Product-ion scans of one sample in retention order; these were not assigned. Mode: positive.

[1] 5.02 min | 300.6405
89.885 56, 120.984 43,
127.985 47, 156.025 50,
186.909 50, 191.109 48,
202.016 49, 209.176 52,
218.071 44, 235.122 53,
238.015 71, 242.128 47,
243.159 51, 244.136 53,
253.136 100, 254.885 43,
255.152 53, 281.156 52

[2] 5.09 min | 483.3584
147.123 42, 154.084 50,
159.112 46, 201.085 65,
213.159 77, 244.244 44,
280.978 52, 338.268 49,
351.810 51, 362.382 46,
365.016 49, 370.145 50,
388.325 46, 395.833 49,
412.289 100, 433.027 50,
446.861 44, 461.850 47

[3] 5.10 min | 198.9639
96.935 38, 116.928 37,
122.948 76, 136.975 44,
138.950 91, 138.968 50,
140.960 92, 147.092 36,
148.971 43, 156.964 73,
157.950 43, 158.095 34,
158.954 35, 174.980 100,
175.974 43, 176.944 58,
176.975 70, 178.919 38

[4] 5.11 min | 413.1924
101.058 30, 117.077 27,
225.027 46, 245.226 53,
252.127 28, 262.249 100,
263.255 54, 280.265 38,
312.845 24, 321.893 27,
323.003 36, 324.853 25,
332.666 28, 337.254 42,
345.234 27, 384.057 30,
388.899 28, 409.009 34

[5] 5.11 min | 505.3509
140.142 58, 203.044 75,
211.019 100, 234.073 74,
250.178 66, 251.142 78,
293.141 58, 318.204 75,
331.129 69, 341.921 63,
368.963 72, 419.216 63,
424.674 80, 431.290 57,
449.277 74, 458.981 71,
476.330 66, 486.242 66

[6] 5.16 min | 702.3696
129.987 33, 245.219 44,
246.224 35, 251.234 36,
261.036 100, 262.256 88,
263.256 34, 280.267 64,
282.285 35, 318.883 33,
351.908 46, 437.192 40,
488.307 50, 540.301 50,
552.308 49, 555.193 37,
557.517 45, 625.938 47

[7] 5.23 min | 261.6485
124.101 75, 154.005 93,
154.931 70, 162.092 90,
166.968 85, 169.073 85,
193.084 95, 194.100 70,
199.095 85, 204.069 72,
205.136 75, 209.127 100,
211.103 85, 216.094 73,
219.107 70, 223.158 77,
231.143 88, 244.130 82

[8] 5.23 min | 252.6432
105.071 43, 107.086 63,
109.101 100, 119.087 44,
123.048 48, 141.053 41,
159.128 46, 173.128 40,
182.099 41, 183.911 39,
187.118 40, 188.105 40,
192.114 41, 193.956 44,
196.833 42, 206.113 41,
213.129 39, 223.221 39

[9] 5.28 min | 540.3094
91.070 37, 149.095 36,
184.890 36, 259.077 34,
262.253 100, 281.252 40,
295.138 40, 300.869 43,
331.284 34, 357.388 40,
359.147 52, 360.895 34,
395.866 34, 406.971 38,
442.485 50, 443.931 42,
454.141 40, 481.208 40

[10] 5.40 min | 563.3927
104.104 94, 122.076 93,
233.139 85, 250.162 74,
283.019 100, 284.033 85,
299.163 94, 301.042 70,
349.061 100, 361.186 80,
379.994 82, 388.919 70,
402.842 80, 461.064 78,
461.278 98, 494.470 85,
561.358 82, 561.495 76

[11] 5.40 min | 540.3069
133.100 14, 175.128 15,
210.187 15, 229.968 14,
241.760 16, 260.241 15,
262.252 100, 266.198 14,
280.275 14, 328.854 17,
356.192 16, 375.877 22,
410.830 14, 427.191 15,
448.981 14, 479.005 16,
511.760 16, 526.922 17

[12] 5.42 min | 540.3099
93.058 21, 99.045 19,
125.152 19, 136.115 22,
159.116 21, 159.138 21,
176.138 24, 234.222 22,
262.251 100, 280.262 18,
312.972 18, 339.977 23,
406.225 20, 429.161 18,
438.000 23, 440.829 22,
443.047 19, 525.366 18

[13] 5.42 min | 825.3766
262.250 57, 263.258 28,
280.264 33, 305.086 24,
320.264 28, 322.986 24,
366.035 100, 384.045 62,
439.280 22, 528.089 84,
529.095 28, 546.101 27,
596.700 31, 602.267 38,
620.057 23, 653.305 28,
663.300 46, 764.304 43

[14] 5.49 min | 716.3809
125.061 40, 137.096 34,
147.114 40, 191.051 39,
191.109 44, 210.222 31,
211.146 34, 219.204 35,
259.240 39, 276.267 100,
295.278 63, 311.168 39,
389.237 47, 438.204 36,
536.304 34, 539.913 34,
563.416 45, 584.096 36

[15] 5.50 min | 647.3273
117.095 31, 145.048 30,
245.226 49, 262.252 39,
277.141 41, 280.265 36,
305.224 37, 332.033 35,
345.156 31, 349.206 33,
350.039 31, 368.055 100,
420.072 30, 421.186 32,
431.923 39, 449.302 33,
557.244 36, 610.965 31

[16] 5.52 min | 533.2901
126.029 87, 158.083 87,
186.075 83, 263.126 98,
277.089 83, 310.067 83,
314.795 83, 321.159 83,
330.112 92, 331.191 87,
335.147 81, 336.135 87,
349.155 81, 425.319 100,
434.405 77, 440.963 77,
442.829 77, 457.861 77

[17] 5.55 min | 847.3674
262.281 16, 280.266 16,
282.275 14, 320.182 24,
384.058 19, 406.030 32,
507.019 20, 509.033 21,
550.072 100, 551.082 16,
565.095 16, 568.075 36,
569.088 21, 570.086 18,
645.333 15, 728.513 15,
786.276 16, 831.320 17

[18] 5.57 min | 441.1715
94.072 37, 109.101 28,
115.038 26, 119.108 23,
120.090 24, 140.142 23,
209.075 24, 222.989 26,
242.131 23, 262.253 100,
280.264 59, 304.963 28,
312.922 23, 322.121 25,
380.972 25, 387.993 43,
419.517 26, 439.158 28

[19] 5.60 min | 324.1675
94.063 27, 120.929 28,
122.098 34, 126.031 48,
163.051 31, 163.117 29,
202.027 31, 206.175 28,
225.068 32, 234.049 55,
252.062 100, 260.231 69,
261.244 29, 262.250 64,
286.310 31, 303.004 60,
304.199 28, 321.008 31

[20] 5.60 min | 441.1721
181.155 33, 246.140 34,
255.116 32, 258.280 75,
262.258 39, 263.274 49,
280.268 100, 280.315 63,
282.994 34, 322.954 45,
328.880 48, 341.053 36,
355.884 35, 362.853 35,
408.027 40, 411.177 45,
438.319 34, 439.209 49

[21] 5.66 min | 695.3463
145.103 48, 146.095 43,
193.129 44, 210.130 48,
241.191 49, 280.262 61,
317.134 45, 319.200 44,
320.115 47, 390.043 47,
403.686 48, 412.031 43,
418.924 68, 422.917 45,
437.192 100, 532.511 51,
533.294 77, 693.521 43

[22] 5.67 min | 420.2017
44.951 12, 133.099 13,
141.044 13, 170.012 14,
259.238 13, 264.141 14,
266.118 13, 276.267 100,
277.269 15, 280.916 13,
294.286 13, 320.913 16,
322.991 63, 333.884 13,
341.007 31, 366.038 76,
384.048 40, 385.060 14

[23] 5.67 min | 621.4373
171.017 66, 268.265 51,
284.091 63, 291.183 69,
333.960 69, 354.077 57,
377.137 58, 401.921 52,
412.787 66, 437.201 70,
447.276 61, 460.433 55,
464.366 100, 537.078 54,
571.240 57, 603.258 54,
610.603 66, 614.707 57

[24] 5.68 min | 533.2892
119.085 100, 120.092 70,
122.110 88, 142.932 68,
183.073 88, 184.077 68,
235.104 67, 239.091 77,
314.968 93, 339.860 68,
346.327 70, 360.851 70,
361.910 84, 379.134 74,
407.976 79, 491.065 84,
507.000 68, 520.061 72

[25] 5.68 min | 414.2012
119.085 26, 133.064 41,
134.068 20, 185.871 15,
262.253 18, 263.068 15,
264.269 90, 265.275 37,
301.136 13, 302.187 13,
313.162 13, 322.993 100,
323.997 15, 341.001 22,
350.054 19, 366.037 30,
384.042 42, 391.849 13

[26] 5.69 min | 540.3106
94.063 17, 104.112 20,
107.088 18, 119.091 23,
121.102 24, 137.071 20,
147.117 18, 193.073 20,
211.071 17, 262.250 100,
263.257 39, 264.265 36,
280.260 26, 294.288 17,
333.135 17, 389.826 18,
446.871 29, 483.871 17

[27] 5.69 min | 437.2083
113.062 80, 119.087 67,
137.094 69, 188.048 69,
196.945 80, 215.060 88,
233.005 76, 253.276 76,
259.984 75, 299.149 71,
327.193 80, 346.941 71,
353.104 75, 362.846 69,
376.731 67, 378.870 90,
396.857 100, 403.230 82

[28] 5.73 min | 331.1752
133.099 37, 136.931 100,
145.101 44, 153.078 33,
210.963 51, 217.035 33,
218.142 32, 220.955 35,
228.974 35, 234.100 42,
238.912 33, 251.909 35,
262.251 56, 262.958 36,
266.878 36, 280.966 36,
284.973 44, 317.002 36

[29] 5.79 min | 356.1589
107.088 35, 147.029 63,
149.130 33, 156.034 100,
158.993 27, 165.088 25,
197.137 24, 201.008 29,
201.172 25, 205.115 29,
219.055 37, 227.020 29,
275.122 39, 277.133 54,
293.056 77, 300.183 25,
311.067 41, 312.064 28

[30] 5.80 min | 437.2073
104.106 71, 109.029 65,
153.059 98, 156.035 100,
157.009 79, 215.019 62,
237.054 90, 237.146 64,
257.021 64, 261.878 69,
277.131 83, 330.846 79,
336.854 60, 348.849 84,
350.166 76, 367.127 78,
382.314 69, 396.979 62

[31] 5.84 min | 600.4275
104.106 26, 112.992 23,
132.099 32, 146.088 25,
169.047 24, 298.245 21,
301.111 23, 311.077 26,
311.966 24, 320.257 23,
326.873 23, 403.706 23,
436.298 26, 442.816 25,
444.959 23, 533.263 34,
582.401 100, 583.397 37

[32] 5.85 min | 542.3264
123.039 26, 132.986 24,
149.132 24, 153.073 30,
182.086 25, 210.081 28,
264.267 100, 265.274 53,
266.270 25, 269.930 25,
276.136 26, 282.279 45,
286.831 24, 298.076 27,
303.190 31, 335.212 25,
335.843 28, 437.191 29

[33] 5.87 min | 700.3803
159.026 11, 162.135 11,
163.064 13, 201.121 12,
228.061 11, 284.160 11,
285.227 21, 340.146 11,
377.281 11, 437.190 13,
455.088 11, 577.272 13,
581.881 12, 589.714 13,
696.312 21, 697.334 100,
698.340 31, 698.401 11

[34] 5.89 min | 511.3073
86.989 49, 93.071 46,
104.105 95, 118.072 44,
131.097 46, 133.103 100,
135.115 71, 161.130 45,
196.113 44, 205.117 50,
228.055 45, 237.066 45,
239.175 74, 277.208 57,
290.147 45, 353.268 50,
378.986 52, 421.149 45

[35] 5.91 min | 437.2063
93.065 69, 153.088 76,
169.078 66, 218.036 88,
221.118 69, 223.096 76,
251.117 66, 252.134 100,
268.108 80, 302.165 69,
303.117 69, 305.214 78,
310.911 75, 311.111 85,
342.050 85, 372.197 68,
379.214 69, 408.345 69

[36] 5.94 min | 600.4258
104.103 19, 125.043 18,
132.102 17, 150.098 17,
185.128 17, 218.112 20,
289.188 21, 319.149 16,
362.288 16, 410.109 19,
437.186 16, 456.438 22,
466.770 22, 521.990 19,
533.264 16, 582.400 100,
583.410 88, 584.401 29

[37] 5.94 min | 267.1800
98.962 29, 98.984 100,
105.070 31, 107.090 33,
109.105 27, 117.054 23,
128.964 26, 131.090 40,
133.066 31, 143.022 26,
161.032 33, 163.056 27,
163.076 26, 179.002 34,
184.100 26, 201.075 30,
209.896 28, 237.100 34

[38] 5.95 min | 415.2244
119.086 39, 133.066 100,
156.037 46, 157.061 44,
159.120 44, 186.993 46,
205.054 38, 219.003 39,
219.086 44, 227.058 39,
233.041 39, 280.152 55,
306.906 38, 313.211 38,
317.094 44, 317.899 37,
367.157 39, 401.313 44

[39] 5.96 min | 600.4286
104.106 28, 132.109 19,
178.109 39, 288.150 18,
294.093 21, 316.180 21,
334.189 18, 335.146 17,
351.254 21, 377.027 21,
401.034 19, 430.724 19,
438.195 19, 455.092 20,
535.325 17, 582.396 100,
583.399 69, 584.396 17

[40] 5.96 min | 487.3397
119.084 100, 129.065 61,
135.115 60, 161.044 67,
164.922 71, 193.051 57,
195.022 64, 211.140 59,
226.165 70, 241.930 57,
277.125 63, 278.137 61,
278.216 71, 295.942 91,
385.140 60, 392.238 63,
428.856 59, 457.285 63

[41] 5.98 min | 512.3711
104.106 100, 131.086 28,
132.101 41, 133.102 27,
135.111 25, 139.115 29,
149.134 31, 150.133 32,
161.127 26, 184.074 27,
215.186 28, 216.191 29,
240.900 28, 265.044 33,
293.186 29, 361.266 28,
398.742 27, 443.981 29

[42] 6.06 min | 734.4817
104.110 4, 152.082 4,
177.090 4, 207.100 3,
284.963 4, 361.160 4,
435.201 3, 437.192 100,
437.350 5, 438.197 25,
439.199 10, 533.251 4,
545.030 4, 603.701 4,
609.176 4, 644.285 4,
645.802 3, 716.720 4

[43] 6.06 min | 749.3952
146.104 52, 181.115 36,
231.044 31, 268.180 38,
333.196 31, 337.164 35,
382.146 32, 408.192 34,
437.196 100, 439.192 39,
459.783 34, 477.217 40,
556.699 35, 562.774 35,
572.018 32, 583.005 40,
590.033 31, 625.002 45

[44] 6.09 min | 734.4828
178.077 6, 254.786 9,
277.072 8, 305.082 7,
319.185 8, 321.083 6,
323.198 8, 425.113 7,
437.192 100, 438.197 48,
439.193 12, 439.282 6,
453.163 6, 458.998 6,
537.285 6, 541.250 6,
596.257 6, 690.116 7

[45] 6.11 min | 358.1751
147.029 28, 156.035 67,
157.036 29, 158.995 24,
170.996 23, 171.041 22,
183.000 19, 219.011 22,
219.055 30, 227.995 18,
228.058 100, 268.180 18,
277.137 81, 279.041 18,
293.061 34, 294.097 19,
317.180 44, 335.203 19

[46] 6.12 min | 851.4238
437.192 100, 438.184 27,
438.217 27, 439.205 26,
453.226 28, 454.168 25,
483.315 30, 503.005 27,
533.254 23, 535.280 23,
657.080 23, 722.497 40,
742.682 23, 742.937 24,
744.669 26, 774.685 39,
808.031 37, 810.279 24

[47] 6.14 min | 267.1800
91.051 17, 98.985 100,
105.073 16, 115.023 13,
120.079 18, 135.079 14,
146.097 15, 146.967 16,
149.965 13, 158.196 19,
183.111 13, 187.053 16,
195.083 16, 196.925 13,
206.116 18, 206.902 14,
209.098 15, 211.147 13

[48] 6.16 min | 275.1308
62.025 29, 103.019 29,
105.071 35, 114.023 34,
123.017 32, 129.077 30,
131.001 100, 135.079 33,
140.992 31, 147.033 65,
149.011 51, 154.049 41,
156.038 31, 180.091 37,
207.017 33, 217.043 35,
266.079 31, 273.166 52

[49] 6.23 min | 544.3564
94.974 9, 104.103 14,
111.085 8, 129.079 7,
135.081 7, 172.128 7,
178.122 7, 184.072 100,
185.076 22, 201.007 7,
245.154 8, 269.145 7,
317.938 7, 375.811 9,
401.692 7, 443.000 11,
466.860 11, 541.843 9

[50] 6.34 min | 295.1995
51.027 29, 95.050 24,
105.069 29, 109.070 25,
109.099 25, 121.104 27,
137.059 100, 138.062 39,
146.943 27, 147.090 29,
150.150 27, 167.109 27,
168.879 27, 188.018 24,
222.935 28, 231.167 41,
262.100 25, 279.290 25

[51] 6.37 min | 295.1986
107.049 44, 107.088 39,
109.060 41, 115.960 40,
133.069 34, 137.058 100,
140.919 38, 147.120 54,
149.064 42, 160.134 50,
163.112 45, 167.102 34,
171.027 36, 173.111 35,
177.090 38, 202.928 56,
250.055 34, 256.909 44

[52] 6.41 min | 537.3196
104.105 100, 113.070 28,
147.112 27, 154.085 32,
161.133 29, 173.132 28,
203.050 28, 243.291 27,
258.280 55, 275.044 31,
277.135 27, 289.151 27,
291.162 31, 308.184 29,
331.832 27, 383.186 33,
435.193 31, 477.308 27

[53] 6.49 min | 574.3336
106.050 13, 135.117 20,
155.010 23, 171.113 16,
184.072 21, 185.079 19,
203.179 21, 221.153 20,
291.181 13, 301.169 14,
383.111 13, 389.304 100,
390.305 23, 390.315 50,
391.313 13, 402.299 19,
410.326 14, 472.835 13

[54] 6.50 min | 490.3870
46.937 32, 104.109 100,
105.113 33, 121.062 45,
123.116 42, 157.103 35,
159.120 32, 219.207 34,
261.179 38, 311.255 32,
347.026 43, 380.323 35,
404.021 34, 445.256 49,
463.121 33, 473.220 37,
488.271 34, 488.455 37

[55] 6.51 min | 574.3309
104.106 32, 109.097 19,
121.100 19, 123.121 20,
149.129 22, 167.104 21,
184.076 20, 289.154 27,
299.982 18, 305.165 19,
378.176 19, 387.279 29,
389.307 100, 390.302 74,
391.307 22, 454.909 18,
461.341 18, 500.187 19

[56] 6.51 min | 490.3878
103.040 33, 104.107 81,
164.911 32, 235.143 38,
242.283 38, 251.123 33,
251.988 41, 272.992 37,
335.186 32, 351.027 39,
351.217 41, 368.890 36,
389.181 35, 410.854 40,
431.242 35, 448.935 32,
453.090 42, 490.385 100

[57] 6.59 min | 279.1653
112.991 16, 117.962 16,
119.089 15, 136.932 26,
137.061 19, 149.025 69,
150.030 15, 151.100 15,
154.938 23, 164.973 16,
179.019 16, 193.090 16,
195.918 16, 214.967 15,
224.019 15, 224.127 100,
225.130 15, 250.141 24

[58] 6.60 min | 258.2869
99.045 29, 111.043 29,
118.919 46, 133.076 33,
136.930 83, 154.944 25,
156.077 26, 171.103 97,
172.107 37, 174.944 29,
178.958 27, 184.111 46,
188.797 26, 189.076 27,
193.965 29, 204.136 26,
219.945 27, 256.207 100

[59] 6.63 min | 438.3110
130.053 4, 142.025 7,
153.086 5, 155.010 13,
197.154 4, 264.273 5,
266.284 100, 266.318 5,
267.287 27, 284.292 43,
285.303 8, 305.086 5,
330.742 5, 346.252 4,
364.259 5, 366.270 6,
387.218 5, 420.285 6

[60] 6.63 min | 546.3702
104.106 13, 123.117 11,
125.130 10, 146.984 11,
172.896 11, 184.074 100,
220.131 11, 224.034 10,
242.274 11, 258.269 10,
271.233 10, 280.206 10,
289.185 11, 304.209 11,
372.194 11, 413.498 10,
434.289 11, 528.331 10

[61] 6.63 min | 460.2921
116.072 18, 120.964 18,
123.119 18, 174.078 32,
176.994 100, 230.139 33,
286.199 26, 286.235 19,
287.205 31, 339.285 37,
342.260 50, 389.218 17,
417.236 52, 417.315 21,
418.239 32, 419.251 52,
433.190 25, 460.291 17

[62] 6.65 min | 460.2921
116.074 17, 120.963 34,
145.998 19, 163.036 21,
176.992 29, 192.905 23,
279.131 19, 286.200 48,
287.208 24, 299.201 18,
339.275 23, 342.260 19,
343.148 18, 348.122 19,
416.994 18, 417.237 29,
419.251 100, 420.267 30

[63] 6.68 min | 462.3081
120.966 30, 121.025 34,
176.997 54, 201.982 30,
230.148 50, 231.159 39,
285.763 32, 337.268 43,
339.284 31, 359.268 30,
360.219 27, 401.241 27,
417.236 72, 418.243 29,
419.253 100, 420.253 66,
423.244 28, 443.403 29

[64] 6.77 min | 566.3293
104.106 100, 122.878 16,
162.945 14, 184.071 24,
306.084 16, 314.258 14,
329.010 19, 371.169 14,
423.220 25, 433.351 14,
446.274 15, 461.232 22,
462.225 15, 468.757 24,
469.271 18, 491.271 16,
507.258 16, 563.373 30

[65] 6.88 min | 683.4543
140.079 90, 189.163 73,
207.123 83, 209.026 83,
261.131 75, 317.179 73,
348.998 83, 389.284 85,
421.235 100, 429.305 72,
448.670 87, 463.191 70,
507.225 85, 525.233 72,
575.365 85, 624.182 82,
680.457 85, 681.444 72

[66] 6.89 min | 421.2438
91.053 11, 110.108 10,
129.068 10, 146.981 34,
156.064 10, 167.043 13,
186.161 13, 193.051 11,
193.081 11, 221.109 10,
236.972 10, 293.135 12,
297.098 11, 321.142 28,
339.145 10, 361.255 10,
389.267 26, 419.276 100

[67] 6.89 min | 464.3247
97.096 67, 127.032 66,
207.141 68, 208.129 63,
246.940 70, 274.119 68,
279.170 62, 292.298 81,
293.304 90, 320.249 63,
365.148 100, 383.169 62,
390.272 90, 443.298 74,
446.298 63, 446.347 77,
457.256 68, 462.273 74

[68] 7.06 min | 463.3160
149.062 73, 179.003 60,
182.056 95, 185.120 71,
190.125 64, 222.058 68,
223.090 72, 236.142 65,
284.140 100, 293.176 65,
301.142 61, 344.185 63,
349.269 60, 401.274 61,
405.190 68, 406.251 63,
419.181 67, 461.318 89

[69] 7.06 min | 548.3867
145.105 31, 165.052 25,
195.004 22, 208.002 91,
270.313 100, 271.316 31,
277.142 24, 279.158 31,
279.193 24, 282.041 22,
294.184 26, 341.300 29,
350.654 24, 443.259 64,
461.260 58, 466.259 36,
487.278 32, 545.354 36

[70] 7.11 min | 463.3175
173.803 25, 181.134 28,
182.056 32, 188.053 23,
191.158 23, 194.961 22,
218.995 21, 226.139 22,
242.990 22, 270.312 22,
294.315 100, 295.323 33,
333.414 20, 342.230 20,
377.187 20, 401.242 21,
419.182 30, 445.269 24

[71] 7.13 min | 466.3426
127.079 10, 156.008 9,
196.864 10, 201.109 9,
235.219 10, 261.910 9,
264.904 11, 294.313 100,
296.888 9, 300.283 11,
355.040 10, 378.192 9,
385.293 10, 392.287 21,
401.172 13, 437.173 9,
463.302 63, 464.304 41

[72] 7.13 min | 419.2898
111.045 61, 126.073 97,
127.036 68, 133.073 61,
137.059 70, 140.980 63,
142.059 68, 149.025 80,
171.059 73, 187.069 69,
199.101 62, 235.064 70,
252.972 61, 263.013 100,
270.895 58, 277.162 62,
283.168 68, 296.062 82

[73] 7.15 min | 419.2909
127.036 64, 136.045 93,
136.931 73, 140.147 95,
173.132 64, 179.992 71,
194.983 79, 215.186 73,
241.964 70, 242.159 70,
289.226 71, 291.243 93,
294.144 89, 310.203 64,
330.155 66, 359.228 100,
360.189 96, 417.305 95

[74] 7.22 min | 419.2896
111.041 57, 127.034 48,
135.083 48, 154.116 50,
173.035 57, 177.954 47,
195.013 54, 212.148 51,
250.143 53, 265.134 48,
272.131 51, 292.126 53,
293.130 100, 333.163 50,
343.118 47, 377.147 52,
381.784 61, 417.299 73

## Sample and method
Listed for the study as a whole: Acropora, Porites
Instrument: maXis
Sample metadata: extract: 70% methanol; transect sample: A; method: maXis qTOF positive mode; material: coral or algae tissue disc; setting: Vostok island
Dataset: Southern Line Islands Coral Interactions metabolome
